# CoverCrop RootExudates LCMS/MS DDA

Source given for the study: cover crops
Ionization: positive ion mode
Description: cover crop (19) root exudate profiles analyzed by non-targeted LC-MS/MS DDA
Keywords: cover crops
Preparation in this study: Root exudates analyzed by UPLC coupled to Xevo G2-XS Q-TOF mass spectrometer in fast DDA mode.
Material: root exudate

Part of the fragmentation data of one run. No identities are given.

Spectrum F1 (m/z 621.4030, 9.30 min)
pk 134.0968 7
pk 159.1269 8
pk 318.7288 8
pk 357.1456 13
pk 420.2490 7
pk 448.3692 11
pk 461.2570 9
pk 518.3490 8
pk 539.0670 11
pk 539.2532 16
pk 549.2941 10
pk 581.3143 12
pk 581.3613 16
pk 621.4016 100

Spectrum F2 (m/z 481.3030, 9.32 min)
pk 130.0860 70
pk 137.0149 60
pk 157.1066 70
pk 183.0676 84
pk 196.8545 65
pk 244.9544 79
pk 273.0147 100
pk 279.1618 65
pk 357.1885 77
pk 421.1263 63
pk 440.2531 91
pk 441.0912 84
pk 463.2838 93
pk 464.2743 81

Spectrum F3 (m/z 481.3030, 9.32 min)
pk 131.0894 17
pk 143.1086 13
pk 202.1287 17
pk 315.2163 17
pk 353.2065 22
pk 355.1618 16
pk 357.1612 15
pk 358.8300 18
pk 368.7080 20
pk 387.1664 14
pk 421.2016 14
pk 441.2071 19
pk 445.2200 14
pk 481.3015 100

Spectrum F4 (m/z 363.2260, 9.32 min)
pk 124.1158 9
pk 131.0843 5
pk 144.0625 7
pk 211.1131 5
pk 251.2488 5
pk 261.0199 5
pk 277.1060 7
pk 282.2244 5
pk 289.1171 9
pk 297.1919 6
pk 322.1570 7
pk 323.1889 65
pk 323.2066 100
pk 363.2221 10

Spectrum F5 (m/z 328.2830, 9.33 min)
pk 104.0713 100
pk 107.0083 35
pk 109.1063 35
pk 125.0617 31
pk 193.0994 56
pk 195.1243 44
pk 212.1107 36
pk 217.1272 33
pk 240.0962 38
pk 245.1400 37
pk 249.2299 38
pk 251.1411 39
pk 279.1339 30
pk 287.2114 47

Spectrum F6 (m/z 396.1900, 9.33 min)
pk 142.9370 30
pk 166.0882 23
pk 172.0787 25
pk 190.0835 23
pk 190.0933 52
pk 206.0826 34
pk 206.0916 32
pk 232.1025 35
pk 242.0424 20
pk 243.1761 27
pk 310.1808 22
pk 355.1523 100
pk 355.1688 21
pk 357.1535 23

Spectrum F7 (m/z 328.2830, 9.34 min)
pk 58.0717 42
pk 81.0770 42
pk 102.0569 32
pk 104.0707 100
pk 119.0894 35
pk 137.0941 19
pk 154.0773 19
pk 195.1165 82
pk 223.1250 31
pk 237.1731 21
pk 243.1754 40
pk 243.1861 25
pk 244.1008 20
pk 283.1532 20

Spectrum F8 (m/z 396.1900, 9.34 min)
pk 105.0718 82
pk 107.0508 27
pk 138.0620 50
pk 142.9398 70
pk 161.1318 27
pk 166.0850 33
pk 166.0914 24
pk 173.0643 18
pk 190.0876 100
pk 206.0812 22
pk 208.1058 23
pk 253.1631 18
pk 336.2025 16
pk 355.2064 21

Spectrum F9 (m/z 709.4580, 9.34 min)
pk 265.2281 29
pk 323.0909 18
pk 357.1490 49
pk 357.1631 35
pk 357.2150 45
pk 377.2103 66
pk 389.1252 22
pk 544.2870 21
pk 567.1303 27
pk 578.9430 19
pk 613.8539 24
pk 647.2301 19
pk 695.3546 30
pk 709.4484 100

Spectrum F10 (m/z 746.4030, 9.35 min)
pk 135.1248 12
pk 169.1243 6
pk 212.1390 6
pk 327.0993 6
pk 349.8426 8
pk 399.2125 10
pk 477.0762 8
pk 573.3353 12
pk 619.4298 6
pk 655.1504 18
pk 659.2851 19
pk 665.3276 9
pk 684.8228 6
pk 746.4080 100

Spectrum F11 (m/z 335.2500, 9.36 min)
pk 69.0666 7
pk 71.0895 6
pk 85.1016 9
pk 89.0609 100
pk 119.0866 8
pk 133.0858 20
pk 182.1061 6
pk 195.1212 8
pk 213.1681 8
pk 218.0876 9
pk 221.1598 7
pk 268.1505 14
pk 291.1554 8
pk 295.1778 6

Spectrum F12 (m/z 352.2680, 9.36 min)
pk 85.1053 19
pk 89.0596 100
pk 107.0514 9
pk 107.0697 8
pk 133.0898 63
pk 138.0904 7
pk 151.0782 11
pk 151.0993 13
pk 151.1241 6
pk 195.1128 8
pk 195.1262 6
pk 209.1342 6
pk 210.1746 9
pk 222.0890 6

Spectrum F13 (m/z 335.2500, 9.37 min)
pk 71.0848 10
pk 71.0910 17
pk 85.0976 13
pk 89.0603 100
pk 133.0869 17
pk 151.0373 8
pk 151.0985 8
pk 182.0642 9
pk 211.0580 10
pk 229.1340 15
pk 231.0810 10
pk 265.1922 8
pk 295.2097 9
pk 295.2284 10

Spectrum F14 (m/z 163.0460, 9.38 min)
pk 67.0505 13
pk 77.0397 86
pk 78.0426 13
pk 79.0527 6
pk 82.0114 6
pk 82.0677 8
pk 105.0339 100
pk 119.0711 8
pk 135.1054 8
pk 136.0731 6
pk 145.0724 17
pk 145.0854 12
pk 146.0966 7
pk 161.0404 6

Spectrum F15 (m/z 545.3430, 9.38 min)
pk 172.0971 49
pk 184.9901 68
pk 199.1121 45
pk 210.1261 91
pk 216.0318 42
pk 227.1316 43
pk 263.1439 43
pk 287.1609 75
pk 317.0462 51
pk 421.3048 100
pk 446.1541 45
pk 448.1563 47
pk 500.1055 72
pk 504.2386 58

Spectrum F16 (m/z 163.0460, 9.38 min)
pk 51.0203 4
pk 77.0408 100
pk 91.0563 5
pk 91.0630 5
pk 95.0913 4
pk 105.0307 15
pk 105.0378 55
pk 123.0095 5
pk 134.1005 11

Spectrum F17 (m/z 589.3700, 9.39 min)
pk 143.1062 27
pk 193.0460 24
pk 193.1113 22
pk 200.1517 23
pk 234.2029 20
pk 283.2184 55
pk 369.1779 36
pk 389.0970 21
pk 415.0100 24
pk 415.0880 24
pk 467.0927 23
pk 487.2856 31
pk 572.1772 49
pk 589.3640 100

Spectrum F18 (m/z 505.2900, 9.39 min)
pk 175.0424 43
pk 217.1263 41
pk 275.1538 48
pk 321.8655 51
pk 349.8164 44
pk 382.9517 90
pk 383.1397 40
pk 388.2439 44
pk 398.1252 43
pk 445.2512 44
pk 461.2816 48
pk 465.2577 100
pk 465.2749 49
pk 465.2993 59

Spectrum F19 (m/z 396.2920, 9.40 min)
pk 89.0579 61
pk 89.0654 21
pk 133.0865 100
pk 195.1294 17
pk 203.1414 22
pk 203.1492 28
pk 213.1291 42
pk 221.1670 17
pk 231.1331 48
pk 231.1439 31
pk 239.1451 22
pk 357.1404 21
pk 357.1572 34
pk 361.2041 17

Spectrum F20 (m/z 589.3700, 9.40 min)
pk 124.1057 16
pk 173.1294 17
pk 212.1597 16
pk 304.1872 16
pk 328.1788 17
pk 358.7331 18
pk 359.1557 18
pk 381.1303 27
pk 412.0983 24
pk 415.7054 16
pk 466.1068 17
pk 492.2983 100
pk 507.9736 18
pk 578.3342 17

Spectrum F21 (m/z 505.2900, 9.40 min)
pk 185.1510 100
pk 188.9436 45
pk 259.1675 47
pk 263.1115 45
pk 295.0121 74
pk 295.1221 59
pk 300.2078 45
pk 367.2589 72
pk 424.1568 49
pk 465.2629 55
pk 465.2988 72
pk 468.2975 45
pk 470.2573 47
pk 487.4224 51

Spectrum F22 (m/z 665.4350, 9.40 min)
pk 122.0998 44
pk 205.0200 34
pk 353.2005 33
pk 357.1987 44
pk 382.1404 38
pk 422.3198 39
pk 443.6834 36
pk 454.9052 38
pk 468.1388 39
pk 477.8386 45
pk 492.3642 48
pk 549.3231 100
pk 643.6795 36
pk 648.3139 44

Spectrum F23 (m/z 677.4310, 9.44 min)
pk 343.0943 34
pk 363.1531 53
pk 397.7191 47
pk 421.0640 32
pk 434.1951 82
pk 436.1899 53
pk 525.2676 44
pk 530.8918 40
pk 550.8290 40
pk 551.2574 61
pk 580.9295 100
pk 592.0767 42
pk 641.2683 34
pk 641.3538 47

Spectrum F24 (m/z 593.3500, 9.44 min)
pk 219.1717 65
pk 279.1680 65
pk 287.0844 78
pk 299.1516 100
pk 303.0058 70
pk 377.3029 94
pk 397.2805 76
pk 467.2384 72
pk 506.2458 65
pk 513.4166 65
pk 542.2454 61
pk 553.2405 91
pk 553.3001 78
pk 575.3826 72

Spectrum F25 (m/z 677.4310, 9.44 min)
pk 69.0677 56
pk 282.0940 54
pk 282.1535 81
pk 353.1233 91
pk 355.0643 58
pk 363.0959 54
pk 399.2153 100
pk 428.2452 54
pk 531.3123 58
pk 536.5717 72
pk 544.3460 74
pk 618.4352 67
pk 622.9666 61
pk 637.3752 84

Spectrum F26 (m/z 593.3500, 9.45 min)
pk 272.0952 49
pk 274.1170 49
pk 278.2587 53
pk 292.1740 49
pk 307.1902 60
pk 356.1987 53
pk 404.7964 100
pk 447.1198 62
pk 448.8246 60
pk 457.2107 49
pk 495.0526 49
pk 515.2451 55
pk 550.3052 51
pk 588.2881 62

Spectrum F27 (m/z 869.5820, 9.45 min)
pk 434.1945 3
pk 438.2031 4
pk 488.1949 6
pk 599.8199 4
pk 603.3516 4
pk 656.8195 8
pk 694.4335 4
pk 697.5533 3
pk 740.5950 4
pk 828.9594 4
pk 834.0037 7
pk 861.9618 3
pk 863.2888 3
pk 869.5779 100

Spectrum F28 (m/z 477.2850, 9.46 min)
pk 164.9213 41
pk 204.0130 36
pk 210.0459 39
pk 237.1713 36
pk 329.1862 48
pk 354.1233 41
pk 395.1971 61
pk 396.1881 43
pk 417.0678 46
pk 419.3251 100
pk 420.2335 48
pk 436.1902 38
pk 436.2277 46
pk 437.3179 62

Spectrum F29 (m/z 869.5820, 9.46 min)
pk 210.1131 33
pk 317.1273 39
pk 335.1197 37
pk 373.1461 37
pk 382.2011 40
pk 402.7045 100
pk 437.2703 44
pk 580.4763 70
pk 633.3636 47
pk 728.9190 91
pk 794.2634 44
pk 801.3373 39
pk 833.4890 39
pk 846.7420 37

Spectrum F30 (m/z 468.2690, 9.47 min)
pk 89.0607 100
pk 105.0328 30
pk 117.0992 36
pk 124.9575 28
pk 127.1150 31
pk 133.0867 57
pk 154.0527 29
pk 161.1321 37
pk 215.1376 28
pk 240.1651 62
pk 337.2152 40
pk 387.1306 68
pk 395.1333 68
pk 407.0586 29
